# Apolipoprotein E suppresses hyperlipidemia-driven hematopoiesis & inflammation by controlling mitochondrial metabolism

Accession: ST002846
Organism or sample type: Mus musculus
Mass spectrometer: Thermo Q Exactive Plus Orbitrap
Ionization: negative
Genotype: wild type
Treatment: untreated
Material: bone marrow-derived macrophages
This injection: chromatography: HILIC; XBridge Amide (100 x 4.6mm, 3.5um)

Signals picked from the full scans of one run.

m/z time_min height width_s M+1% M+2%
126.905 6.57 2.5e5 37 - -
204.943 6.57 1.6e5 19 - -
315.146 6.57 1.6e5 22 - -
167.072 6.57 1.2e5 25 - -
317.142 6.57 1.1e5 15 - -
245.082 6.57 1.1e5 8 - -
329.161 6.57 9.8e4 29 - -
323.118 6.57 8.4e4 51 - -
190.860 6.57 7.5e4 19 - -
323.012 6.57 6.9e4 12 - -
313.130 6.57 6.9e4 15 - -
192.857 6.57 6.5e4 12 - -
96.977 6.57 5.9e4 17 - -
267.016 6.57 5.7e4 8 - -
214.028 6.57 5.2e4 14 - -
112.052 6.60 1.0e6 20 - -
165.039 6.60 9.9e5 17 - -
159.939 6.60 4.4e5 22 - -
257.176 6.60 3.5e5 12 - -
141.192 6.60 1.1e5 77 - -
301.130 6.60 1.1e5 25 - -
120.977 6.60 8.3e4 20 - -
235.082 6.60 7.4e4 34 - -
299.114 6.60 7.2e4 20 - -
279.128 6.60 7.1e4 24 - -
268.095 6.60 6.7e4 22 - -
325.145 6.60 5.8e4 17 - -
110.025 6.60 5.1e4 29 - -
170.083 6.60 4.4e4 19 - -
220.991 6.60 4.1e4 12 - -
172.028 6.62 3.3e5 15 - -
163.024 6.62 1.9e5 24 - -
303.124 6.62 1.4e5 13 - -
107.022 6.62 1.1e5 17 - -
237.038 6.62 1.1e5 10 - -
219.010 6.62 1.0e5 29 - -
242.961 6.62 1.0e5 20 - -
147.028 6.62 8.2e4 15 - -
111.045 6.62 7.9e4 46 - -
203.946 6.62 6.1e4 25 - -
178.051 6.65 1.3e6 19 10 -
232.049 6.65 1.1e6 15 - -
253.076 6.65 6.5e5 15 - -
103.025 6.65 4.3e5 17 - -
173.024 6.65 4.1e5 13 - -
193.032 6.65 2.8e5 15 - -
271.155 6.65 2.4e5 27 - -
208.991 6.65 2.4e5 25 - -
235.042 6.65 2.1e5 13 - -
247.061 6.65 1.9e5 17 - -
304.053 6.65 1.6e5 12 - -
243.063 6.65 1.4e5 22 - -
261.077 6.65 1.1e5 19 - -
276.056 6.65 9.8e4 10 - -
141.013 6.65 9.5e4 14 - -
191.039 6.65 9.3e4 8 - -
115.021 6.65 8.7e4 22 - -
289.108 6.65 7.4e4 10 - -
135.945 6.65 7.1e4 13 - -
105.014 6.65 6.4e4 14 - -
198.013 6.65 5.8e4 10 - -
263.046 6.65 5.6e4 8 - -
289.031 6.65 4.9e4 7 - -
131.014 6.68 8.8e5 15 - -
175.021 6.68 7.5e5 15 - -
174.024 6.68 7.1e5 15 - -
216.039 6.68 6.6e5 10 - -
260.046 6.68 6.4e5 10 - -
130.017 6.68 6.1e5 14 - -
271.119 6.68 5.9e5 12 15 -
306.046 6.68 5.5e5 14 - -
305.049 6.68 4.1e5 14 - -
307.042 6.68 3.7e5 14 - -
203.035 6.68 3.2e5 15 - -
192.035 6.68 3.1e5 14 - -
190.039 6.68 3.0e5 15 - -
309.102 6.68 2.9e5 13 - -
231.066 6.68 2.6e5 17 - -
231.053 6.68 2.5e5 15 - -
225.005 6.68 2.2e5 17 - -
252.002 6.68 1.8e5 17 - -
296.009 6.68 1.7e5 13 - -
230.070 6.68 1.6e5 17 - -
149.024 6.68 1.3e5 15 - -
198.089 6.68 1.3e5 19 - -
148.028 6.68 1.1e5 15 - -
259.061 6.68 1.1e5 12 - -
236.042 6.68 1.1e5 12 - -
259.050 6.68 1.0e5 10 - -
273.077 6.68 9.1e4 13 - -
171.032 6.68 8.6e4 10 - -
277.052 6.68 8.2e4 12 - -
340.016 6.68 8.2e4 12 - -
275.093 6.68 7.2e4 12 - -
251.006 6.68 6.0e4 7 - -
259.029 6.68 5.0e4 14 - -
138.056 6.68 4.2e4 22 - -
133.032 6.68 4.2e4 8 - -
285.135 6.71 9.2e5 19 13 -
164.984 6.71 6.4e5 25 - -
137.991 6.71 3.8e5 22 - -
191.035 6.71 3.3e5 15 - -
163.988 6.71 3.0e5 25 - -
173.028 6.71 2.3e5 14 - -
202.039 6.71 2.3e5 17 - -
252.998 6.71 2.3e5 15 - -
234.045 6.71 1.8e5 14 - -
220.036 6.71 1.5e5 12 - -
349.037 6.71 1.4e5 17 - -
297.005 6.71 1.3e5 17 - -
221.032 6.71 1.3e5 13 - -
246.065 6.71 1.3e5 17 - -
373.081 6.71 1.3e5 17 - -
302.127 6.71 1.1e5 10 - -
139.987 6.71 1.1e5 20 - -
264.043 6.71 1.1e5 10 - -
137.987 6.71 9.1e4 32 - -
215.043 6.71 8.8e4 10 - -
129.021 6.71 8.7e4 8 - -
260.081 6.71 8.4e4 17 - -
144.046 6.71 8.4e4 17 - -
351.033 6.71 8.0e4 10 - -
288.035 6.71 7.8e4 7 - -
265.039 6.71 7.8e4 8 - -
162.028 6.71 6.5e4 12 - -
341.013 6.71 5.9e4 8 - -
118.030 6.71 5.8e4 53 - -
201.042 6.71 5.5e4 10 - -
227.166 6.71 5.3e4 36 - -
304.105 6.71 5.3e4 10 - -
159.086 6.71 5.2e4 12 - -
151.040 6.71 4.7e4 14 - -
60.020 6.71 4.6e4 10 - -
120.035 6.74 1.1e6 26 - -
164.042 6.74 4.5e5 19 - -
161.843 6.74 3.0e5 20 - -
169.832 6.74 2.0e5 19 - -
207.995 6.74 1.8e5 25 - -
199.009 6.74 1.7e5 20 - -
156.998 6.74 1.3e5 15 - -
224.009 6.74 9.0e4 20 - -
119.031 6.74 6.1e4 15 - -
163.046 6.74 5.0e4 12 - -
170.046 6.74 4.4e4 14 - -
168.833 6.76 8.8e5 19 - -
103.040 6.76 4.2e5 14 - -
159.845 6.76 3.0e5 20 - -
217.050 6.76 1.5e5 8 - -
141.023 6.76 1.3e5 10 - -
170.830 6.76 1.2e5 10 - -
119.040 6.76 9.7e4 67 - -
215.057 6.76 4.7e4 7 - -
190.055 6.79 6.1e5 9 - -
125.900 6.79 3.6e5 9 - -
188.036 6.79 7.9e4 20 - -
223.075 6.79 6.2e4 9 - -
150.056 6.79 4.4e4 19 - -
139.998 6.82 8.8e5 14 - -
132.900 6.82 6.3e5 7 - -
137.892 6.82 4.4e5 5 - -
197.808 6.82 3.4e5 7 - -
423.124 6.82 3.4e5 9 24 -
195.811 6.82 3.3e5 5 - -
96.970 6.82 2.8e5 12 - -
315.182 6.82 2.6e5 14 - -
180.860 6.82 2.3e5 9 - -
226.000 6.82 2.0e5 9 - -
159.030 6.82 1.9e5 10 - -
153.869 6.82 1.8e5 5 - -
178.859 6.82 1.6e5 10 - -
177.860 6.82 1.5e5 10 - -
155.866 6.82 1.4e5 5 - -
199.805 6.82 1.4e5 7 - -
174.861 6.82 1.3e5 14 - -
357.063 6.82 1.1e5 14 - -
158.847 6.82 1.1e5 14 - -
237.054 6.82 1.1e5 7 - -
284.005 6.82 1.0e5 27 - -
139.001 6.82 9.3e4 17 - -
179.861 6.82 9.0e4 7 - -
155.911 6.82 9.0e4 15 - -
459.101 6.82 8.2e4 9 - -
176.039 6.82 7.7e4 27 - -
98.967 6.82 7.3e4 12 - -
186.114 6.82 7.0e4 24 - -
225.044 6.82 5.4e4 7 - -
168.067 6.85 6.3e5 21 10 -
132.947 6.85 4.4e5 24 - -
96.922 6.85 2.1e5 43 - -
192.959 6.85 1.6e5 17 - -
134.944 6.85 1.5e5 19 - -
152.937 6.85 1.1e5 45 - -
168.858 6.85 8.5e4 9 - -
154.934 6.85 8.3e4 46 - -
166.861 6.85 8.0e4 9 - -
150.887 6.85 7.6e4 9 - -
182.835 6.85 7.4e4 9 - -
176.859 6.85 7.3e4 10 - -
182.862 6.85 5.9e4 15 - -
206.041 6.85 4.9e4 15 - -
194.956 6.85 4.5e4 17 - -
178.979 6.85 4.2e4 16 - -
216.015 6.85 4.0e4 12 - -
128.892 6.88 9.6e5 24 13 109
200.961 6.88 9.4e5 12 20 34
116.973 6.88 8.6e5 29 - -
199.965 6.88 4.3e5 12 - -
132.887 6.88 3.9e5 22 - -
118.970 6.88 2.6e5 26 - -
218.971 6.88 1.8e5 12 26 43
168.914 6.88 1.4e5 26 - -
176.981 6.88 1.0e5 19 - -
217.975 6.88 8.7e4 10 - -
277.942 6.88 6.8e4 45 - -
244.968 6.88 4.5e4 14 - -
182.995 6.88 4.0e4 14 - -
173.968 6.91 7.8e5 12 - -
112.896 6.91 1.9e5 40 - -
278.938 6.91 1.3e5 41 28 38
286.969 6.91 1.0e5 34 - -
170.912 6.91 7.5e4 26 - -
177.961 6.91 6.3e4 10 - -
285.972 6.91 6.1e4 36 - -
134.884 6.91 6.0e4 23 - -
266.998 6.91 5.0e4 14 - -
173.005 6.93 3.4e5 35 - -
193.014 6.93 1.8e5 16 - -
204.044 6.93 1.4e5 19 - -
114.031 6.93 6.4e4 14 - -
195.011 6.93 6.2e4 14 - -
262.060 6.96 5.3e4 16 - -
94.925 6.99 1.2e6 19 - -
96.987 7.02 1.1e6 10 - -
139.985 7.08 2.4e5 23 - -
526.166 7.08 7.8e4 10 - -
86.025 7.08 6.7e4 33 - -
133.052 7.08 6.7e4 17 - -
98.984 7.11 1.8e5 46 - -
185.023 7.11 4.8e4 17 - -
181.072 7.14 5.5e4 14 - -
95.991 7.17 1.1e5 46 - -
147.047 7.17 4.3e4 16 - -
115.040 7.20 6.1e5 30 5 -
157.028 7.20 1.5e5 21 - -
60.017 7.23 6.6e5 12 - -
133.052 7.23 7.6e4 12 - -
159.025 7.23 4.9e4 21 - -
97.988 7.23 4.2e4 43 - -
201.053 7.25 4.8e4 26 - -
225.025 7.25 4.8e4 21 - -
203.083 7.31 1.1e5 15 - -
239.060 7.34 1.6e5 17 - -
356.916 7.34 6.7e4 29 - -
89.022 7.34 4.7e4 35 - -
302.929 7.34 4.3e4 26 - -
254.939 7.37 2.1e5 36 - -
241.057 7.37 5.0e4 15 - -
151.026 7.40 4.4e5 19 6 -
199.954 7.40 6.1e4 33 - -
553.993 7.40 4.4e4 32 - -
164.072 7.43 1.1e6 15 9 -
94.925 7.43 1.1e6 22 - -
252.942 7.43 5.5e5 31 - -
200.049 7.43 3.2e5 15 - -
197.958 7.43 1.6e5 31 - -
258.976 7.43 8.8e4 26 - -
289.122 7.43 4.3e4 50 - -
198.955 7.45 5.9e5 29 - -
166.018 7.45 3.7e5 14 - -
243.124 7.45 3.0e5 12 12 -
176.043 7.45 2.8e5 8 - -
330.920 7.45 2.5e5 26 - -
251.946 7.45 1.5e5 33 - -
202.046 7.45 1.2e5 15 - -
253.942 7.45 9.9e4 34 - -
332.916 7.45 9.6e4 26 - -
279.005 7.45 9.0e4 55 - -
276.978 7.45 8.9e4 17 - -
329.923 7.45 7.5e4 24 - -
130.088 7.48 6.0e5 12 5 -
174.046 7.48 4.5e5 8 - -
144.970 7.48 2.9e5 56 - -
357.062 7.48 1.4e5 10 - -
152.003 7.48 1.3e5 19 - -
199.970 7.48 8.4e4 55 - -
489.491 7.48 6.8e4 44 - -
142.973 7.51 9.9e5 38 - -
140.976 7.51 9.7e5 34 - -
195.976 7.51 7.0e5 55 - -
258.921 7.51 6.8e4 43 - -
172.958 7.51 6.1e4 14 - -
236.928 7.51 5.0e4 27 - -
784.344 7.51 5.0e4 31 - -
423.124 7.54 2.1e5 8 25 -
234.931 7.54 1.4e5 22 - -
276.932 7.54 9.7e4 24 - -
459.100 7.54 9.2e4 8 - -
233.935 7.54 4.0e4 46 - -
75.009 7.57 8.4e5 17 - -
193.979 7.57 5.5e5 55 - -
89.970 7.57 5.2e5 57 - -
356.984 7.57 1.8e5 53 - -
695.338 7.57 1.3e5 48 - -
428.986 7.57 5.5e4 41 - -
380.906 7.57 5.4e4 29 - -
553.325 7.57 5.1e4 32 - -
425.657 7.57 4.5e4 19 - -
550.662 7.57 4.1e4 27 - -
166.064 7.59 1.4e5 32 - -
437.487 7.59 6.1e4 41 - -
168.061 7.59 4.6e4 31 - -
74.940 7.62 9.0e5 17 - -
125.947 7.62 1.8e5 55 - -
331.480 7.62 1.2e5 53 - -
445.322 7.62 5.8e4 50 - -
785.009 7.62 5.7e4 37 - -
426.323 7.62 5.5e4 24 - -
838.514 7.62 5.4e4 41 - -
732.004 7.62 5.1e4 34 - -
800.679 7.62 5.0e4 22 - -
658.669 7.62 4.6e4 43 - -
128.028 7.62 4.6e4 26 - -
444.657 7.62 4.4e4 24 - -
640.335 7.62 4.3e4 27 - -
694.338 7.62 4.0e4 32 - -
62.039 7.65 1.2e5 9 - -
89.112 7.65 9.0e4 10 - -
353.988 7.65 6.8e4 43 - -
837.016 7.68 8.0e4 32 - -
692.675 7.68 7.1e4 39 - -
839.346 7.68 6.3e4 39 - -
730.672 7.68 5.4e4 14 - -
802.676 7.68 4.1e4 36 - -
329.483 7.71 2.4e5 55 - -
330.482 7.71 2.1e5 50 - -
355.985 7.71 1.8e5 53 - -
462.990 7.71 1.7e5 48 - -
128.030 7.71 1.5e5 17 - -
499.657 7.71 1.5e5 37 - -
248.980 7.71 1.4e5 53 - -
694.672 7.71 1.4e5 43 - -
327.486 7.71 1.3e5 50 - -
106.923 7.71 1.3e5 56 - -
696.004 7.71 1.2e5 41 - -
357.982 7.71 1.1e5 51 - -
696.669 7.71 1.0e5 39 - -
517.990 7.71 9.5e4 44 - -
382.486 7.71 8.8e4 36 - -
461.991 7.71 8.4e4 44 - -
460.993 7.71 7.3e4 51 - -
426.989 7.71 7.3e4 46 - -
767.342 7.71 7.1e4 12 - -
411.984 7.71 6.8e4 32 - -
384.484 7.71 5.9e4 41 - -
491.488 7.71 5.9e4 39 - -
783.012 7.71 5.5e4 14 - -
801.345 7.71 4.7e4 32 - -
676.339 7.71 4.5e4 7 - -
463.656 7.71 4.5e4 22 - -
229.049 7.71 4.5e4 22 - -
606.328 7.71 4.3e4 14 - -
604.998 7.71 4.2e4 22 - -
87.973 7.74 7.8e5 57 - -
197.973 7.74 3.7e5 53 - -
229.145 7.74 2.1e5 10 - -
354.987 7.74 1.5e5 51 - -
838.015 7.74 1.3e5 39 - -
693.340 7.74 1.1e5 44 - -
464.987 7.74 1.1e5 48 40 47
303.980 7.74 1.0e5 51 - -
515.993 7.74 1.0e5 27 - -
250.977 7.74 8.2e4 50 - -
697.335 7.74 8.2e4 17 - -
383.485 7.74 8.0e4 44 - -
496.994 7.74 8.0e4 39 - -
551.327 7.74 7.6e4 19 - -
517.325 7.74 7.5e4 36 - -
490.490 7.74 7.2e4 46 - -
445.988 7.74 6.2e4 31 - -
97.965 7.74 6.1e4 29 - -
785.674 7.74 5.6e4 17 - -
659.334 7.74 5.6e4 17 - -
435.490 7.74 5.5e4 44 - -
641.667 7.74 5.4e4 32 - -
802.011 7.74 5.4e4 26 - -
641.001 7.74 5.1e4 27 - -
730.007 7.74 5.1e4 41 - -
660.000 7.74 5.0e4 39 - -
443.991 7.74 4.9e4 32 - -
783.678 7.74 4.7e4 44 - -
305.977 7.74 4.6e4 44 - -
660.666 7.74 4.5e4 17 - -
492.487 7.74 4.1e4 37 - -
692.009 7.74 4.0e4 37 - -
840.678 7.74 4.0e4 12 - -
140.976 7.77 9.6e5 20 - -
498.991 7.77 1.5e5 46 - -
61.987 7.77 1.4e5 37 - -
694.007 7.77 1.2e5 43 - -
409.987 7.77 1.2e5 48 - -
